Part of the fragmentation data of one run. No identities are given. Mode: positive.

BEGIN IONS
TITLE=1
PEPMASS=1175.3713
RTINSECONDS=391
184.0731 14
746.5738 5
747.5643 5
758.5747 31
759.5500 5
759.5860 8
760.5585 3
773.5829 2
780.5500 12
781.5484 8
782.5742 16
782.6103 3
783.5764 4
784.5842 100
785.5916 34
786.5825 8
806.5637 20
807.5713 21
808.5885 36
808.6482 2
1175.3615 30
END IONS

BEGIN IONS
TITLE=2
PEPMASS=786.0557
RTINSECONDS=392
86.0982 3
125.0007 7
184.0745 100
185.0771 27
186.0783 3
783.0670 5
END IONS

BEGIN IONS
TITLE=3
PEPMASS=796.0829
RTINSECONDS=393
125.0013 2
184.0737 100
185.0764 2
579.5360 7
580.5409 4
601.5179 2
623.5001 10
624.4989 5
747.4911 9
748.4937 7
766.5707 6
784.5807 64
785.5861 56
786.5929 2
796.0781 10
END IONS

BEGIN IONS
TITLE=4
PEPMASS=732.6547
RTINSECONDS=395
86.0977 3
125.0002 6
184.0735 100
185.0760 40
714.5961 13
730.2620 8
END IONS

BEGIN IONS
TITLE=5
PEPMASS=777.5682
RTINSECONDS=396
184.0731 13
185.0758 2
472.2445 1
478.3216 1
479.3323 1
502.3357 1
528.3471 2
529.3397 1
529.3664 1
530.5386 1
601.5070 1
601.5312 1
602.5161 1
710.4913 1
711.4735 1
718.5703 2
718.5945 1
719.5776 39
735.5635 1
757.5584 1
760.5651 1
766.5668 5
772.5856 2
777.5728 100
END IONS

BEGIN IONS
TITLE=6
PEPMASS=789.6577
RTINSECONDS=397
184.0728 29
606.4883 3
730.4872 15
731.6054 100
784.5883 3
END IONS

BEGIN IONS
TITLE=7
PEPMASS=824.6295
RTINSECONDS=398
184.0736 17
766.5732 100
END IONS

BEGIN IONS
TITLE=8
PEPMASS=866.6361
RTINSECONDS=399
184.0733 10
808.5839 100
866.6361 18
END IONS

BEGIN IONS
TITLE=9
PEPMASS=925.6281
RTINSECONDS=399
184.0740 16
731.6048 100
810.6024 3
925.6323 22
END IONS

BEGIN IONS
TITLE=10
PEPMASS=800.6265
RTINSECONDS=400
184.0731 22
742.5737 100
772.5876 2
END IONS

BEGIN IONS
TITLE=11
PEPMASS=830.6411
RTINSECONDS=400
184.0738 14
647.5022 2
771.4877 4
772.5864 100
END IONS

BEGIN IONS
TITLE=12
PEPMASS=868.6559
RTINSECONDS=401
184.0733 11
810.6009 100
868.6534 18
END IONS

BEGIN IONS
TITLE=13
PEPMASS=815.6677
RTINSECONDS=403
125.0042 2
184.0745 100
185.0720 3
186.0802 6
451.3403 2
614.5759 3
630.5609 9
632.5011 2
756.4780 2
756.4996 7
757.6260 98
757.6840 3
797.6132 3
797.6597 9
798.6246 3
813.0413 4
END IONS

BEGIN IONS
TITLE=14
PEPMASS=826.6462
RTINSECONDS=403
184.0731 14
768.5845 100
826.6442 28
END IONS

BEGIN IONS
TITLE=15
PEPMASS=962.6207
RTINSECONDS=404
184.0738 10
768.5912 100
962.6161 20
END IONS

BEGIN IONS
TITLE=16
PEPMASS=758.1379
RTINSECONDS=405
124.9983 3
184.0732 100
185.0757 6
END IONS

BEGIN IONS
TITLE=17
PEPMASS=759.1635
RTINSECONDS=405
124.9998 3
184.0731 100
185.0761 17
186.0774 2
END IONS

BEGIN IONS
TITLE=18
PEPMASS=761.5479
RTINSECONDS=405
86.0977 5
125.0000 12
166.0620 2
184.0728 100
184.8503 5
184.8647 3
184.9625 8
185.0750 39
496.3391 5
497.3420 6
504.3406 2
505.3463 3
578.5187 4
759.1492 23
END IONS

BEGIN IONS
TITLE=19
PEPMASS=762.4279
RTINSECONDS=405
86.0975 3
125.0002 7
184.0734 100
185.0760 51
186.0778 28
497.3434 2
760.1469 13
END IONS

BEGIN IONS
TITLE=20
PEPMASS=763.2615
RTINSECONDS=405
86.0974 2
124.9995 4
184.0729 100
185.0760 39
186.0771 25
187.0805 3
761.1439 3
END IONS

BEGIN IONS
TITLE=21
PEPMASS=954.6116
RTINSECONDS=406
184.0732 10
760.5830 100
954.6129 22
END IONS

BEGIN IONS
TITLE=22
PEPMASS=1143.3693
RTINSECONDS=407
184.0741 12
731.5579 3
731.5940 2
731.6295 6
732.6078 3
744.6036 10
745.6142 8
757.6346 2
759.5374 3
760.5856 100
761.5432 2
761.5815 37
761.6229 7
762.5880 21
762.6068 3
762.6483 3
763.5689 5
763.6008 10
764.6007 8
766.5849 8
767.5767 6
782.5547 4
782.5831 10
783.6069 4
END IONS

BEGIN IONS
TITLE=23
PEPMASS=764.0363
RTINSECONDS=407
86.0994 3
125.0022 4
184.0755 100
185.0782 41
186.0802 33
187.0828 5
579.5369 14
761.5823 2
END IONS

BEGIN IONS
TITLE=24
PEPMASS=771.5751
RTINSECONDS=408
125.0022 2
184.0755 100
185.0782 15
577.5158 2
599.5021 8
723.4932 12
760.5858 66
761.5884 9
762.5831 2
769.1293 3
END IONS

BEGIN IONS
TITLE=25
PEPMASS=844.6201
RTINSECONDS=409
184.0753 18
786.6015 100
834.6010 5
835.6047 7
836.6122 7
837.6105 2
844.6309 49
END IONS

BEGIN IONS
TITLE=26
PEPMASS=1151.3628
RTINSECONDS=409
184.0755 8
599.4978 2
723.5071 5
748.5786 3
760.5820 84
761.5921 12
782.5641 100
783.5735 13
1151.3586 30
END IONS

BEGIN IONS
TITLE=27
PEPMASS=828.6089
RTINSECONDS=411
184.0740 18
769.5994 1
770.5995 23
825.9555 1
828.6116 100
END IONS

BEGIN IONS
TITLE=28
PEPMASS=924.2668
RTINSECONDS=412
184.0771 3
223.0652 3
267.0053 3
281.0539 6
295.1003 2
341.0154 8
355.0726 28
371.1031 29
429.0864 21
429.1089 4
445.1261 20
503.0986 3
519.1377 3
651.1496 2
673.4929 3
673.5320 2
810.6102 3
811.5698 3
811.6125 5
842.6463 3
856.5649 3
864.5596 2
889.2336 8
889.2609 2
889.2946 5
906.6953 2
921.3400 2
924.2717 100
END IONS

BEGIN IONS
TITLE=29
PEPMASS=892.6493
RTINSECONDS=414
184.0740 12
506.3628 3
652.5416 2
832.5471 4
834.6023 100
892.6622 7
END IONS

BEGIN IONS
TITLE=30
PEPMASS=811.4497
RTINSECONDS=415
86.0982 3
125.0004 8
184.0739 100
184.9632 4
185.0763 35
524.3717 3
525.3745 3
809.0046 17
END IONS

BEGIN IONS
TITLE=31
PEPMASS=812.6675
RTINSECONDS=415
125.0001 5
184.0737 100
185.0766 45
186.0779 19
809.9981 13
END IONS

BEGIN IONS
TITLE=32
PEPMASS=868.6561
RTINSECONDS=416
184.0733 11
810.5999 100
868.6475 18
END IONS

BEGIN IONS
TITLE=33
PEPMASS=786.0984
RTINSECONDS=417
86.0980 4
125.0007 9
184.0742 100
184.8509 3
184.9641 7
185.0699 2
185.1699 3
502.3300 3
506.3631 2
524.3711 7
603.5317 3
784.0832 17
END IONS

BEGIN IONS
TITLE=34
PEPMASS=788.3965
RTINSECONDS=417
86.0985 3
125.0008 6
184.0742 100
185.0769 46
186.0786 21
786.0799 12
END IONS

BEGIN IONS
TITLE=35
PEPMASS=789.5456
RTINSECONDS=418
125.0006 3
184.0742 100
185.0770 46
186.0781 34
187.0816 5
787.0746 8
END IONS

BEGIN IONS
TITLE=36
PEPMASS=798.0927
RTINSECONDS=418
146.9847 2
184.0741 43
185.0775 3
502.3224 2
603.5323 3
625.5211 14
626.5159 7
749.5121 16
750.5067 11
786.5978 100
787.6052 80
788.6199 4
789.6083 3
798.0921 14
END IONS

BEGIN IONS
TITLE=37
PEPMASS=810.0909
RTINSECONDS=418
125.0002 3
184.0742 100
626.5203 3
750.5126 3
786.6028 3
787.6030 3
807.9998 6
808.5790 3
END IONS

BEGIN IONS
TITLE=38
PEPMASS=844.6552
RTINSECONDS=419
184.0745 13
786.6005 100
844.6530 14
END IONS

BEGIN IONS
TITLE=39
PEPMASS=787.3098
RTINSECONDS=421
86.0976 3
125.0002 8
184.0736 100
184.9629 3
185.0762 30
524.3687 3
525.3730 3
785.0787 13
END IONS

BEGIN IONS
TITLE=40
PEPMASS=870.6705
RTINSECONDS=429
184.0738 10
812.6147 100
870.6679 13
END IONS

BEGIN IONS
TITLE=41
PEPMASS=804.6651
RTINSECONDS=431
184.0740 15
253.0892 6
746.6066 100
END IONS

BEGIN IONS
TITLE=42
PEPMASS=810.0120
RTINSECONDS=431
125.0003 2
184.0732 100
604.5268 2
616.1798 13
626.5104 7
723.5564 3
750.5031 6
750.5421 4
751.5153 2
782.6013 2
784.5714 3
784.6042 3
807.6503 4
END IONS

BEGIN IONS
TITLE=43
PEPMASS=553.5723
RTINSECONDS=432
252.2690 9
253.2719 9
264.2690 77
265.2724 81
270.2788 2
282.2796 13
283.2825 14
505.5155 8
517.5178 24
535.5274 100
END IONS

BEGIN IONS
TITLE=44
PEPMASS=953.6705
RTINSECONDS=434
184.0727 15
759.5678 4
759.6382 100
953.6635 24
END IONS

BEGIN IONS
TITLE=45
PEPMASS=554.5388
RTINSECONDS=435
253.2707 3
264.2675 27
265.2718 41
266.2741 21
282.2800 4
283.2819 5
284.2862 3
506.5241 3
518.5181 8
534.5214 4
536.5319 100
554.5443 15
END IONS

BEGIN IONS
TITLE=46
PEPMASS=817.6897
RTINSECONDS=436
184.0745 27
758.5225 2
759.5539 4
759.6346 100
817.6814 33
END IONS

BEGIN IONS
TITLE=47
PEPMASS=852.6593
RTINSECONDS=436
184.0733 14
794.6084 100
852.6530 25
END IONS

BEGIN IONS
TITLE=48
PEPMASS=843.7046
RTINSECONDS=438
184.0732 20
785.5789 2
785.6514 100
843.6927 19
END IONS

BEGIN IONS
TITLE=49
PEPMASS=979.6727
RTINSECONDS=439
184.0737 13
785.6517 100
979.6839 20
END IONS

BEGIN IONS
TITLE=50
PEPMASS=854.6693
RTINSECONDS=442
184.0740 12
796.6227 100
854.6774 15
END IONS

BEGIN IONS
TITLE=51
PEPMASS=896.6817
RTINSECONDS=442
184.0740 10
838.6334 100
896.6767 24
END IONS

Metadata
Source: Homo sapiens
Treatment: electroconvulsive therapy
Method: QTOF positive mode
Material: blood plasma
Time: about 3 weeks, before tenth ECT
Clinical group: treatment-resistant depression
Project: Metabolomics Workbench ST000775 - GNPS - Michigan Biomarkers for Refractory Depression (Bluebird) metabolomics pilot study
